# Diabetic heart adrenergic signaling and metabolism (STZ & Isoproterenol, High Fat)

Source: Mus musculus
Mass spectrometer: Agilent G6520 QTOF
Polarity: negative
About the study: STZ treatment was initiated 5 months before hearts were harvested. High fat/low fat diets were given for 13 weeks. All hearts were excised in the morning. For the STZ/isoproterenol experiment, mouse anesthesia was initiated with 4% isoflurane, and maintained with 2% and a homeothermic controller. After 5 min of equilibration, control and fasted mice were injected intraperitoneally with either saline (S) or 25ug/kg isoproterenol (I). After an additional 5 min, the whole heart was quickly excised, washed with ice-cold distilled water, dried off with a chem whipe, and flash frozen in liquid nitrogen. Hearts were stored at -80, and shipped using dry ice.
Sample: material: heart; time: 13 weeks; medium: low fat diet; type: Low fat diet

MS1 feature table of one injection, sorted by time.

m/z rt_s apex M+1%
452.990 570 1.5e3 -
486.969 570 1.4e3 -
472.978 570 1.1e3 -
597.985 570 1.0e3 -
668.550 570 9.9e2 -
289.034 570 9.9e2 -
758.272 570 8.1e2 -
405.136 571 2.1e3 -
472.972 571 1.0e3 -
621.035 571 9.0e2 -
518.971 571 8.8e2 -
474.970 571 8.1e2 -
590.226 572 2.6e3 46
450.992 572 2.1e3 -
282.948 572 1.6e3 -
578.936 572 9.7e2 -
599.209 572 9.0e2 -
568.979 572 8.6e2 -
312.986 573 3.2e3 -
455.008 573 1.7e3 -
373.980 573 1.2e3 -
322.938 573 1.1e3 -
600.474 573 9.6e2 -
872.521 573 8.6e2 -
938.969 573 8.2e2 -
264.982 574 3.3e3 -
103.033 574 2.5e3 -
378.955 574 2.3e3 -
411.970 574 1.6e3 -
656.549 574 1.5e3 -
266.980 574 1.3e3 -
418.951 574 1.1e3 -
431.937 574 8.3e2 -
330.952 575 4.2e3 -
520.981 575 1.4e3 -
332.949 575 1.3e3 -
204.051 575 1.1e3 -
844.510 575 1.0e3 -
284.946 575 9.8e2 -
469.925 575 9.5e2 -
